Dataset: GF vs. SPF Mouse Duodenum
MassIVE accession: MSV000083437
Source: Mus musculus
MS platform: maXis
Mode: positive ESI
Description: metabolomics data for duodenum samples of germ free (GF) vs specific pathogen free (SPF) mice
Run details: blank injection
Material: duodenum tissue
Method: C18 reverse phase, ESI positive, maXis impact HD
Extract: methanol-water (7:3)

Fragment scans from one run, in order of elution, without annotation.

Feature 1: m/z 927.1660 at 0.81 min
923.011 <100%>; 922.006 <38%>; 924.015 <21%>; 922.143 <8%>; 814.719 <7%>; 619.648 <7%>; 925.015 <4%>

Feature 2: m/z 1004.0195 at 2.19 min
943.988 <100%>; 945.000 <39%>; 82.951 <15%>; 495.988 <13%>; 932.804 <12%>; 764.025 <11%>; 799.016 <11%>; 823.725 <10%>; 730.381 <10%>; 295.804 <9%>; 838.096 <9%>; 514.788 <9%>; 610.827 <9%>; 697.842 <8%>; 944.216 <8%>; 949.562 <8%>; 627.073 <8%>; 714.906 <8%>

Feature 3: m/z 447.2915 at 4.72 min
447.292 <100%>; 316.107 <11%>; 289.070 <10%>; 238.981 <10%>; 319.183 <9%>; 331.241 <9%>; 374.111 <9%>; 221.026 <9%>; 359.243 <9%>; 157.042 <9%>; 122.018 <8%>; 268.900 <8%>; 311.179 <8%>; 164.982 <8%>; 149.024 <8%>; 330.070 <8%>; 371.248 <8%>; 343.015 <7%>

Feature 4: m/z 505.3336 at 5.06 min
505.334 <100%>; 243.229 <16%>; 247.063 <16%>; 313.191 <14%>; 269.112 <14%>; 337.201 <13%>; 355.223 <13%>; 403.079 <13%>; 455.306 <13%>; 370.004 <12%>; 188.961 <11%>; 261.021 <11%>; 267.978 <11%>; 312.987 <11%>; 255.091 <10%>; 318.927 <10%>; 339.218 <10%>; 312.924 <10%>

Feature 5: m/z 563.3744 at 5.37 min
563.377 <100%>; 343.903 <10%>; 389.087 <9%>; 443.198 <9%>; 465.239 <9%>; 295.029 <8%>; 331.003 <8%>; 436.972 <8%>; 430.135 <8%>; 129.062 <8%>; 213.171 <8%>; 98.004 <8%>; 332.908 <8%>; 260.909 <7%>; 361.939 <7%>; 222.943 <7%>; 387.857 <7%>; 463.158 <7%>

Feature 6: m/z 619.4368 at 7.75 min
619.440 <100%>; 389.409 <14%>; 301.007 <12%>; 271.161 <11%>; 375.019 <11%>; 363.313 <11%>; 480.489 <11%>; 191.027 <10%>; 334.964 <10%>; 600.267 <10%>; 601.276 <10%>; 617.523 <10%>; 290.116 <10%>; 309.044 <9%>; 523.343 <9%>; 367.348 <9%>; 264.980 <9%>; 314.072 <8%>

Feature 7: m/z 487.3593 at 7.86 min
487.362 <100%>; 194.025 <11%>; 95.090 <10%>; 238.960 <9%>; 109.101 <8%>; 233.042 <8%>; 456.712 <8%>; 475.005 <7%>; 142.943 <7%>; 397.076 <7%>; 139.039 <7%>; 153.003 <7%>; 135.007 <7%>; 287.073 <6%>; 309.222 <6%>; 164.924 <6%>; 385.172 <6%>; 481.073 <5%>

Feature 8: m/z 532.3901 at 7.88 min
532.394 <100%>; 175.138 <41%>; 263.223 <38%>; 493.906 <37%>; 291.153 <36%>; 493.323 <36%>; 427.225 <34%>; 123.927 <34%>; 238.859 <34%>; 225.147 <33%>; 293.202 <32%>; 255.152 <30%>; 190.050 <29%>; 227.129 <29%>; 193.013 <28%>; 210.908 <28%>; 151.055 <28%>; 401.122 <27%>

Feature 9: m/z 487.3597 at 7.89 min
487.359 <100%>; 384.903 <10%>; 117.918 <10%>; 102.095 <9%>; 344.169 <9%>; 356.757 <9%>; 149.022 <9%>; 128.063 <8%>; 149.158 <8%>; 170.006 <8%>; 454.306 <8%>; 233.947 <7%>; 302.983 <7%>; 427.212 <7%>; 164.931 <7%>; 411.319 <7%>; 414.801 <7%>; 136.917 <7%>

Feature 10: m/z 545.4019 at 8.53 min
545.404 <100%>; 321.980 <18%>; 283.049 <14%>; 308.132 <13%>; 485.346 <12%>; 366.959 <12%>; 409.197 <12%>; 142.943 <11%>; 184.075 <11%>; 185.079 <11%>; 493.287 <11%>; 262.069 <10%>; 381.374 <10%>; 274.144 <10%>; 188.022 <9%>; 164.944 <9%>; 259.015 <9%>; 349.187 <9%>

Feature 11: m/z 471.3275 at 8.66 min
471.331 <100%>; 307.111 <16%>; 231.122 <15%>; 357.233 <13%>; 349.058 <12%>; 159.991 <12%>; 411.202 <11%>; 140.084 <11%>; 251.047 <10%>; 222.089 <10%>; 110.106 <10%>; 353.271 <9%>; 341.203 <9%>; 469.287 <9%>; 366.670 <9%>; 363.165 <9%>; 412.222 <9%>; 426.325 <9%>

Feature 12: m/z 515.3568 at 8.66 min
515.352 <100%>; 256.271 <23%>; 284.318 <20%>; 251.857 <18%>; 363.192 <17%>; 513.499 <17%>; 323.942 <15%>; 186.991 <14%>; 284.261 <14%>; 307.111 <14%>; 217.163 <13%>; 364.189 <13%>; 169.973 <12%>; 359.198 <12%>; 513.247 <11%>; 221.080 <11%>; 373.277 <10%>; 349.225 <10%>

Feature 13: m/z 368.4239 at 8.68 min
368.422 <100%>; 324.325 <92%>; 325.328 <39%>; 276.136 <17%>; 210.841 <14%>; 109.101 <13%>; 109.061 <12%>; 160.978 <12%>; 185.123 <12%>; 210.112 <12%>; 184.809 <11%>; 184.174 <11%>; 95.091 <9%>; 267.279 <9%>; 324.288 <9%>; 347.121 <8%>; 224.974 <8%>; 326.336 <8%>

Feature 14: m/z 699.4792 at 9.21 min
184.074 <100%>; 699.479 <21%>; 233.191 <14%>; 357.197 <12%>; 419.186 <12%>; 188.134 <11%>; 678.363 <11%>; 117.091 <10%>; 244.166 <10%>; 199.968 <10%>; 313.195 <10%>; 214.119 <9%>; 331.220 <9%>; 546.365 <9%>; 140.073 <9%>; 215.147 <9%>; 584.606 <9%>; 358.148 <9%>

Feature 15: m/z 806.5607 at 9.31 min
184.072 <100%>; 140.072 <15%>; 415.315 <15%>; 387.152 <14%>; 638.393 <14%>; 595.426 <13%>; 461.255 <13%>; 254.818 <11%>; 554.727 <11%>; 141.088 <11%>; 185.068 <11%>; 218.151 <11%>; 636.993 <11%>; 661.481 <11%>; 339.314 <11%>; 283.990 <10%>; 286.188 <10%>; 468.989 <10%>

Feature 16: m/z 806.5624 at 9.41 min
184.072 <100%>; 614.449 <15%>; 462.721 <15%>; 545.018 <14%>; 804.645 <14%>; 471.088 <14%>; 311.305 <14%>; 164.992 <13%>; 419.327 <13%>; 456.185 <13%>; 473.135 <13%>; 185.068 <12%>; 424.709 <12%>; 611.427 <12%>; 682.572 <12%>; 633.511 <12%>; 285.811 <12%>; 333.060 <12%>

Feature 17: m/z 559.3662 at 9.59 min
559.373 <100%>; 556.442 <19%>; 355.722 <17%>; 418.998 <15%>; 107.980 <14%>; 488.342 <13%>; 515.311 <13%>; 83.085 <13%>; 441.321 <13%>; 210.083 <13%>; 242.844 <13%>; 312.330 <12%>; 527.348 <12%>; 250.971 <12%>; 184.887 <12%>; 354.733 <12%>; 356.986 <12%>; 215.161 <11%>

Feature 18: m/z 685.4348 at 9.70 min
685.436 <100%>; 683.442 <9%>; 185.120 <9%>; 683.930 <7%>; 229.132 <7%>; 539.357 <7%>; 390.257 <7%>; 397.211 <7%>; 88.045 <6%>; 227.123 <6%>; 287.208 <6%>; 375.327 <6%>; 672.251 <6%>; 176.062 <5%>; 371.237 <5%>; 524.135 <5%>; 184.071 <5%>; 681.534 <5%>

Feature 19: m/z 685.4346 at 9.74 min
685.434 <100%>; 144.947 <6%>; 397.239 <6%>; 457.328 <6%>; 81.071 <5%>; 233.167 <5%>; 251.177 <5%>; 271.092 <5%>; 377.224 <5%>; 391.129 <5%>; 87.041 <4%>; 542.256 <4%>; 619.397 <4%>; 291.218 <4%>; 359.214 <4%>; 227.123 <4%>; 646.997 <4%>; 424.735 <4%>

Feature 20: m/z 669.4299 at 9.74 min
669.429 <100%>; 229.145 <16%>; 287.687 <16%>; 200.126 <15%>; 87.043 <13%>; 203.130 <11%>; 554.864 <9%>; 667.460 <9%>; 145.086 <9%>; 218.178 <9%>; 446.725 <9%>; 475.292 <8%>; 515.316 <8%>; 374.242 <8%>; 157.125 <8%>; 117.088 <8%>; 230.141 <8%>; 177.122 <8%>

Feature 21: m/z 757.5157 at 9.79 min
757.518 <100%>; 184.073 <94%>; 175.133 <68%>; 186.126 <28%>; 331.229 <19%>; 117.094 <18%>; 619.604 <18%>; 99.113 <16%>; 189.076 <16%>; 190.124 <16%>; 185.125 <15%>; 360.254 <15%>; 99.089 <14%>; 389.279 <14%>; 291.214 <14%>; 422.320 <14%>; 425.177 <14%>; 502.972 <14%>

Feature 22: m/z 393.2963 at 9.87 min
149.023 <100%>; 150.025 <16%>; 277.091 <10%>; 391.243 <10%>; 225.112 <10%>; 233.233 <10%>; 167.034 <9%>; 242.851 <9%>; 121.030 <8%>; 119.082 <8%>; 94.067 <8%>; 135.120 <8%>; 220.864 <8%>; 390.119 <7%>; 142.900 <7%>; 391.349 <7%>; 279.765 <6%>; 184.067 <6%>

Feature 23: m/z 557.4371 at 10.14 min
557.440 <100%>; 170.962 <17%>; 419.332 <16%>; 184.896 <15%>; 371.168 <14%>; 555.384 <14%>; 554.939 <13%>; 185.889 <12%>; 379.099 <12%>; 147.056 <12%>; 82.945 <12%>; 284.816 <12%>; 487.372 <11%>; 536.348 <11%>; 555.426 <11%>; 123.125 <11%>; 243.285 <11%>; 553.100 <11%>

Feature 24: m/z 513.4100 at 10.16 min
513.411 <100%>; 318.817 <16%>; 256.269 <13%>; 300.194 <12%>; 155.120 <11%>; 511.389 <11%>; 255.066 <11%>; 357.814 <11%>; 336.820 <9%>; 469.335 <9%>; 381.802 <9%>; 445.801 <9%>; 477.192 <9%>; 140.141 <8%>; 162.997 <8%>; 299.244 <8%>; 427.792 <8%>; 161.132 <8%>

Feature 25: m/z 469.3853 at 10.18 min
469.384 <100%>; 287.181 <7%>; 422.129 <7%>; 221.109 <6%>; 346.792 <6%>; 371.145 <6%>; 151.111 <6%>; 193.121 <6%>; 248.017 <6%>; 271.321 <5%>; 428.989 <5%>; 421.398 <5%>; 427.015 <5%>; 284.811 <5%>; 217.160 <5%>; 396.783 <5%>; 466.531 <4%>; 235.144 <4%>

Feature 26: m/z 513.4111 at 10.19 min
513.413 <100%>; 283.267 <19%>; 253.937 <18%>; 371.168 <15%>; 256.261 <14%>; 284.291 <13%>; 359.183 <13%>; 245.074 <12%>; 325.260 <12%>; 329.118 <11%>; 172.037 <11%>; 457.273 <11%>; 467.334 <10%>; 186.052 <10%>; 223.097 <10%>; 336.798 <10%>; 318.796 <9%>; 458.741 <9%>

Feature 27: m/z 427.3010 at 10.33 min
427.303 <100%>; 184.888 <26%>; 224.876 <22%>; 284.815 <18%>; 324.321 <18%>; 368.450 <17%>; 247.207 <17%>; 149.092 <16%>; 425.353 <15%>; 147.121 <14%>; 157.080 <14%>; 407.225 <12%>; 200.973 <12%>; 211.087 <10%>; 383.283 <10%>; 417.490 <10%>; 243.837 <9%>

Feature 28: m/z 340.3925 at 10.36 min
340.391 <100%>; 108.947 <17%>; 208.211 <15%>; 218.143 <14%>; 149.145 <13%>; 297.300 <13%>; 296.303 <13%>; 338.339 <12%>; 265.249 <12%>; 224.200 <11%>; 170.123 <11%>; 184.896 <10%>; 295.183 <10%>; 125.093 <9%>; 228.230 <9%>; 218.096 <7%>; 299.357 <7%>; 297.146 <5%>

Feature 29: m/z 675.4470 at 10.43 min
675.448 <100%>; 216.920 <46%>; 342.775 <35%>; 206.143 <29%>; 233.094 <27%>; 235.155 <27%>; 337.253 <27%>; 115.078 <27%>; 215.161 <26%>; 293.209 <25%>; 157.121 <24%>; 206.889 <24%>; 233.177 <24%>; 424.911 <24%>; 561.297 <24%>; 99.084 <24%>; 138.052 <24%>; 157.152 <24%>

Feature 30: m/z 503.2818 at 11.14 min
503.286 <100%>; 457.275 <18%>; 162.052 <17%>; 458.332 <17%>; 176.067 <14%>; 385.176 <14%>; 181.944 <14%>; 501.367 <13%>; 301.211 <12%>; 254.984 <12%>; 399.232 <12%>; 188.978 <12%>; 213.021 <11%>; 270.007 <11%>; 266.990 <11%>; 336.993 <11%>; 132.989 <11%>; 458.277 <11%>
